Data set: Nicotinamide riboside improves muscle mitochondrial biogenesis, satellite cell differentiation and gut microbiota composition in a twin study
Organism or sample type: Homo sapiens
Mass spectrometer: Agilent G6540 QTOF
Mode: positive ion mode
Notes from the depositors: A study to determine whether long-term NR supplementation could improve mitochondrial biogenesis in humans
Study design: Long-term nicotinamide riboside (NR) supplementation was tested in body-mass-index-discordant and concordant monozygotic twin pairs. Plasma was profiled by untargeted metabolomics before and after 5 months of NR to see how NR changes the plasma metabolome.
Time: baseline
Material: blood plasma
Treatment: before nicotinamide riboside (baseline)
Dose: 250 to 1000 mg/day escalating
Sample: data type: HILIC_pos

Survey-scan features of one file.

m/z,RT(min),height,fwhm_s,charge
412.309,0.77,1.0e3,2,-
409.369,0.77,8.0e2,12,-
823.547,0.77,7.9e2,7,-
139.050,0.78,2.1e3,3,-
308.295,0.78,1.6e3,19,-
799.590,0.78,1.3e3,6,-
126.127,0.78,6.8e2,7,-
193.143,0.78,6.7e2,16,-
795.363,0.78,6.0e2,4,-
848.557,0.78,5.5e2,10,-
210.132,0.78,5.1e2,5,-
836.544,0.78,4.5e2,4,-
454.370,0.78,4.3e2,6,-
515.413,0.79,1.8e3,14,1
923.013,0.79,1.6e3,20,-
441.789,0.79,1.1e3,4,-
199.126,0.79,7.9e2,6,-
213.196,0.79,7.5e2,13,-
541.450,0.79,7.4e2,12,-
533.441,0.79,5.7e2,5,-
818.511,0.79,5.3e2,10,-
484.407,0.79,4.5e2,5,-
212.145,0.80,1.5e3,30,-
364.248,0.80,1.3e3,4,-
332.261,0.80,1.1e3,2,-
333.301,0.80,1.0e3,4,-
186.185,0.80,7.8e2,4,-
242.223,0.80,6.2e2,7,-
234.222,0.80,6.0e2,26,-
440.386,0.80,5.8e2,9,-
159.158,0.80,5.6e2,3,-
882.567,0.80,4.3e2,2,-
824.558,0.81,1.1e3,6,-
175.096,0.81,8.4e2,6,-
257.222,0.81,7.8e2,11,-
137.114,0.81,6.7e2,13,-
364.306,0.81,5.0e2,8,-
180.138,0.81,4.1e2,4,-
244.191,0.82,1.9e3,16,-
532.440,0.82,1.7e3,17,-
664.458,0.82,1.5e3,18,-
386.291,0.82,1.4e3,4,-
257.176,0.82,1.3e3,2,-
470.380,0.82,7.6e2,4,-
644.493,0.82,7.6e2,32,-
200.165,0.82,6.7e2,4,-
340.353,0.82,6.3e2,17,-
251.185,0.82,5.3e2,10,-
155.118,0.82,4.5e2,4,-
128.071,0.83,1.4e3,2,-
491.359,0.83,8.9e2,2,-
322.286,0.83,7.2e2,13,-
239.081,0.83,5.7e2,12,-
614.484,0.84,1.7e3,155,-
682.366,0.84,9.9e2,5,-
466.353,0.84,8.7e2,5,-
378.323,0.84,7.8e2,17,-
122.054,0.84,6.8e2,2,-
366.372,0.84,6.4e2,4,-
255.160,0.84,6.1e2,4,-
601.474,0.84,5.7e2,14,-
309.296,0.84,5.6e2,17,-
142.097,0.84,4.1e2,3,-
223.117,0.85,1.7e3,2,-
203.063,0.85,7.2e2,8,-
196.126,0.85,7.1e2,3,-
199.130,0.85,6.9e2,9,-
427.359,0.85,6.3e2,4,-
384.279,0.85,4.9e2,7,-
372.274,0.85,4.6e2,8,-
304.232,0.86,1.8e3,4,-
105.954,0.86,1.6e3,16,-
336.322,0.86,1.2e3,15,-
633.255,0.86,1.2e3,5,-
143.118,0.86,1.0e3,17,-
453.398,0.86,8.9e2,20,-
428.381,0.86,5.9e2,12,-
337.330,0.86,5.3e2,4,-
365.342,0.86,5.2e2,11,-
347.317,0.86,4.4e2,7,-
924.015,0.86,4.1e2,5,-
272.232,0.86,4.0e2,7,-
356.193,0.86,3.9e2,4,-
138.092,0.87,1.5e3,3,-
444.367,0.87,1.3e3,4,-
1359.835,0.87,9.2e2,4,1
565.566,0.87,7.4e2,17,-
162.128,0.87,7.0e2,35,-
195.185,0.87,6.5e2,18,-
331.250,0.87,6.3e2,2,-
326.231,0.87,5.0e2,2,-
352.321,0.87,4.6e2,7,-
237.232,0.87,4.6e2,5,-
288.290,0.89,1.6e3,12,-
102.091,0.89,1.0e3,2,-
428.337,0.89,1.0e3,18,-
239.149,0.89,7.9e2,19,-
538.538,0.89,6.6e2,12,-
299.140,0.89,6.0e2,5,-
156.114,0.89,5.6e2,10,-
717.534,0.89,4.7e2,2,-
256.175,0.89,4.5e2,5,-
394.316,0.89,4.4e2,2,-
336.218,0.90,1.7e3,3,-
226.159,0.90,1.5e3,32,-
356.245,0.90,1.5e3,4,-
435.236,0.90,1.4e3,5,-
114.055,0.90,1.1e3,15,-
123.099,0.90,8.7e2,16,-
285.299,0.90,8.6e2,18,-
391.285,0.90,7.8e2,17,-
444.313,0.90,7.0e2,4,-
145.986,0.90,6.8e2,13,-
458.349,0.90,5.9e2,4,-
109.076,0.90,4.9e2,12,-
170.126,0.90,4.5e2,3,-
123.115,0.90,4.1e2,5,-
396.358,0.90,4.0e2,11,-
833.650,0.91,1.7e3,6,-
803.608,0.91,1.6e3,6,1
440.342,0.91,1.3e3,4,1
181.134,0.91,9.7e2,18,-
835.658,0.91,9.0e2,4,-
849.625,0.91,6.9e2,6,-
364.140,0.91,6.6e2,9,-
462.321,0.91,5.9e2,11,-
213.143,0.91,5.5e2,9,-
346.132,0.91,4.7e2,8,-
371.328,0.92,2.1e3,4,-
803.602,0.92,1.8e3,6,1
456.333,0.92,1.6e3,3,-
301.217,0.92,1.4e3,5,-
835.671,0.92,1.0e3,4,-
157.137,0.92,8.7e2,6,-
492.348,0.92,7.7e2,3,-
203.065,0.92,7.1e2,27,-
381.340,0.92,6.7e2,15,-
831.634,0.92,6.5e2,6,1
438.324,0.92,6.4e2,6,-
837.681,0.92,5.9e2,6,-
710.207,0.92,5.4e2,15,-
738.356,0.92,4.8e2,3,-
182.986,0.92,4.0e2,4,-
453.345,0.93,2.1e3,4,-
129.103,0.93,1.4e3,6,-
312.326,0.93,1.1e3,16,-
229.142,0.93,7.7e2,5,-
358.094,0.93,6.0e2,10,-
774.654,0.93,5.9e2,3,-
153.102,0.93,5.6e2,5,-
237.235,0.93,5.0e2,4,-
410.350,0.93,3.9e2,7,-
771.636,0.94,2.2e3,5,-
145.098,0.94,1.5e3,2,-
779.604,0.94,1.4e3,7,-
769.596,0.94,1.3e3,5,-
772.629,0.94,1.2e3,5,-
351.328,0.94,7.2e2,17,-
242.223,0.94,6.6e2,3,-
533.445,0.94,5.8e2,14,-
266.106,0.94,4.7e2,4,-
372.344,0.94,4.2e2,9,-
131.162,0.94,4.0e2,4,-
226.180,0.95,1.2e3,20,-
336.319,0.95,1.1e3,6,-
266.223,0.95,1.0e3,9,-
210.160,0.95,7.6e2,15,-
557.444,0.95,7.0e2,4,-
136.050,0.95,6.7e2,6,-
790.588,0.95,5.1e2,6,-
224.129,0.95,4.7e2,4,-
384.348,0.96,1.7e3,18,-
430.315,0.96,8.2e2,3,-
466.245,0.96,7.9e2,4,-
312.158,0.96,7.7e2,11,-
451.164,0.96,6.8e2,4,-
301.119,0.96,6.2e2,16,-
342.185,0.97,2.0e3,2,-
439.382,0.97,1.5e3,20,-
678.562,0.97,1.3e3,6,1
212.142,0.97,1.1e3,9,-
796.617,0.97,1.0e3,7,-
243.134,0.97,9.6e2,15,-
89.060,0.97,5.1e2,5,-
176.145,0.97,4.8e2,13,-
744.598,0.98,2.0e3,5,-
330.229,0.98,1.8e3,3,-
337.143,0.98,9.1e2,13,-
325.202,0.98,6.5e2,9,-
372.272,0.98,6.5e2,4,-
741.593,0.98,6.0e2,4,-
665.461,0.98,4.9e2,13,-
753.589,0.99,1.7e3,6,1
241.093,0.99,9.2e2,4,-
741.584,0.99,7.0e2,6,-
157.134,0.99,6.2e2,5,-
385.350,0.99,5.8e2,8,-
338.146,0.99,5.0e2,2,-
141.103,0.99,4.6e2,8,-
125.089,0.99,3.8e2,10,-
410.291,1.00,1.7e3,4,-
257.223,1.00,6.4e2,6,-
714.561,1.00,5.1e2,4,-
142.122,1.00,4.7e2,4,-
400.343,1.00,3.9e2,7,-
723.541,1.01,2.2e3,9,1
116.071,1.01,1.5e3,3,-
245.096,1.01,1.5e3,2,-
522.377,1.01,1.1e3,3,-
227.154,1.01,7.8e2,4,-
100.112,1.01,7.7e2,6,-
240.232,1.01,6.8e2,4,-
713.559,1.01,6.6e2,5,-
585.476,1.01,5.7e2,23,-
111.091,1.01,5.2e2,16,-
213.195,1.01,5.1e2,15,-
734.605,1.01,5.1e2,6,-
127.085,1.01,4.5e2,4,-
741.530,1.02,2.2e3,7,-
144.138,1.02,2.2e3,4,-
125.000,1.02,9.5e2,9,-
308.186,1.02,8.4e2,3,-
803.661,1.02,7.1e2,8,-
173.165,1.02,6.7e2,5,-
743.532,1.02,5.5e2,5,-
731.036,1.02,4.0e2,4,-
1430.139,1.03,1.5e3,4,1
1461.138,1.03,1.1e3,5,-
740.520,1.03,8.5e2,7,-
398.373,1.03,7.2e2,18,-
300.204,1.03,6.5e2,5,-
792.458,1.03,6.2e2,9,-
590.451,1.03,6.0e2,3,-
1463.150,1.03,5.6e2,4,-
1485.132,1.03,5.0e2,6,1
426.363,1.03,4.7e2,10,-
274.202,1.04,1.6e3,4,-
779.537,1.04,9.8e2,4,-
227.129,1.04,9.6e2,4,-
707.490,1.04,9.2e2,13,-
1390.110,1.04,6.2e2,4,1
1511.145,1.04,5.4e2,6,-
793.463,1.04,5.2e2,9,-
1402.110,1.05,1.7e3,6,1
1392.129,1.05,7.7e2,4,1
102.066,1.05,7.7e2,2,-
1460.137,1.05,6.1e2,4,-
729.027,1.05,5.0e2,3,-
180.066,1.06,2.2e3,3,-
802.486,1.06,5.9e2,6,-
753.521,1.06,4.5e2,5,-
1483.119,1.06,4.2e2,5,-
1376.093,1.07,2.0e3,4,1
739.517,1.07,1.9e3,7,-
418.207,1.07,1.4e3,3,-
584.473,1.07,1.1e3,152,-
356.191,1.07,7.9e2,4,-
1374.075,1.07,5.9e2,2,1
790.449,1.07,5.6e2,6,-
744.590,1.07,5.4e2,10,-
769.588,1.07,4.5e2,9,-
528.433,1.07,4.1e2,5,-
496.421,1.08,2.2e3,33,-
382.259,1.08,9.8e2,4,-
829.677,1.08,6.9e2,7,1
199.130,1.08,6.8e2,34,-
541.449,1.08,6.7e2,24,-
801.646,1.08,4.9e2,10,-
248.168,1.09,1.2e3,4,-
113.107,1.09,7.9e2,4,-
214.182,1.09,5.1e2,3,-
131.163,1.09,4.2e2,5,-
697.524,1.10,1.4e3,5,1
713.499,1.10,1.0e3,4,-
131.064,1.10,1.0e3,3,-
829.681,1.10,9.2e2,5,1
262.253,1.10,7.8e2,26,-
695.511,1.10,6.1e2,5,-
370.252,1.10,5.4e2,2,-
185.165,1.10,5.3e2,4,-
1350.078,1.10,4.8e2,4,1
208.170,1.10,4.7e2,5,-
289.293,1.10,4.1e2,10,-
484.408,1.10,4.0e2,10,-
659.511,1.11,1.6e3,6,-
330.227,1.11,1.5e3,6,1
488.274,1.11,7.4e2,3,-
672.523,1.11,6.1e2,13,-
711.489,1.11,5.8e2,5,-
377.186,1.11,5.2e2,4,-
316.321,1.12,6.9e2,21,-
251.155,1.12,5.6e2,11,-
708.496,1.12,4.8e2,25,-
813.622,1.12,4.4e2,8,-
746.571,1.12,4.1e2,4,-
164.103,1.13,1.3e3,3,-
245.092,1.13,1.2e3,2,-
170.060,1.13,6.9e2,2,-
588.364,1.14,1.2e3,3,-
454.370,1.14,5.6e2,7,-
434.780,1.14,5.3e2,5,-
243.137,1.14,4.3e2,11,-
347.315,1.14,4.3e2,13,-
350.326,1.15,2.3e3,18,-
272.186,1.15,1.8e3,4,-
244.191,1.15,1.6e3,15,-
143.119,1.15,8.6e2,13,-
372.273,1.15,6.2e2,15,-
669.490,1.15,5.7e2,5,-
364.145,1.15,4.3e2,12,-
155.117,1.15,3.9e2,8,-
252.207,1.15,3.9e2,5,-
626.300,1.16,1.2e3,4,-
174.150,1.16,1.1e3,4,-
633.496,1.16,1.1e3,4,-
634.491,1.16,7.9e2,4,-
318.190,1.16,6.8e2,3,-
150.058,1.16,6.5e2,6,-
171.149,1.16,5.4e2,16,-
340.349,1.16,5.1e2,15,-
364.341,1.17,1.8e3,18,1
74.096,1.17,1.0e3,4,-
312.156,1.17,5.9e2,12,-
159.157,1.17,4.6e2,9,-
804.550,1.17,4.6e2,9,-
550.386,1.18,2.0e3,4,1
572.371,1.18,1.3e3,3,-
608.465,1.18,8.5e2,5,-
410.348,1.18,5.9e2,13,-
590.323,1.18,5.8e2,5,-
358.093,1.18,5.8e2,8,-
199.181,1.18,4.0e2,8,-
105.954,1.19,1.5e3,13,-
346.258,1.19,1.1e3,4,-
116.107,1.19,7.9e2,4,-
157.133,1.19,6.7e2,15,-
242.223,1.19,6.5e2,13,-
309.298,1.19,5.1e2,15,-
422.350,1.19,4.2e2,9,-
566.322,1.20,1.1e3,4,1
676.283,1.20,8.4e2,4,-
351.330,1.20,7.2e2,12,-
469.396,1.20,7.1e2,7,-
122.081,1.20,6.9e2,7,-
157.169,1.20,4.7e2,9,-
328.210,1.20,4.6e2,5,-
710.206,1.20,4.2e2,9,-
747.598,1.20,4.0e2,6,-
199.082,1.20,3.9e2,9,-
606.449,1.21,1.6e3,4,1
311.314,1.21,1.5e3,16,-
356.244,1.21,1.2e3,4,-
145.985,1.21,9.7e2,9,-
595.351,1.21,9.2e2,6,-
239.150,1.21,7.3e2,13,-
582.296,1.21,6.4e2,3,-
251.184,1.21,6.0e2,13,-
243.206,1.21,4.5e2,13,-
772.588,1.21,4.3e2,6,-
224.176,1.21,4.2e2,9,-
716.553,1.21,3.9e2,7,-
1067.701,1.22,2.0e3,3,-
562.325,1.22,1.6e3,4,-
402.284,1.22,1.4e3,4,1
595.346,1.22,1.3e3,4,-
226.179,1.22,1.2e3,16,-
536.372,1.22,7.0e2,3,-
142.097,1.22,6.8e2,10,-
168.122,1.22,6.5e2,12,-
746.578,1.22,5.7e2,4,-
172.098,1.22,4.2e2,16,-
1001.692,1.23,1.6e3,4,1
1003.706,1.23,1.2e3,3,1
580.432,1.23,9.0e2,4,-
617.464,1.23,7.4e2,5,-
621.273,1.23,7.1e2,3,-
229.199,1.23,6.6e2,10,-
732.343,1.23,6.0e2,4,-
90.935,1.24,1.0e3,4,-
613.250,1.24,8.9e2,2,-
409.371,1.24,8.7e2,31,-
721.583,1.24,7.4e2,6,-
195.147,1.24,5.7e2,14,-
123.096,1.24,5.1e2,9,-
385.352,1.24,4.8e2,19,-
334.305,1.24,4.8e2,11,-
440.382,1.24,4.7e2,19,-
484.392,1.24,4.2e2,8,-
564.314,1.24,3.9e2,4,-
719.570,1.25,1.9e3,8,1
227.174,1.25,1.7e3,8,-
578.416,1.25,1.7e3,4,1
560.311,1.25,1.7e3,5,1
611.241,1.25,7.7e2,6,-
745.587,1.25,5.6e2,9,-
612.247,1.25,5.5e2,2,-
181.170,1.25,5.1e2,17,-
214.180,1.25,4.6e2,10,-
258.171,1.26,1.9e3,4,-
999.679,1.26,1.0e3,3,1
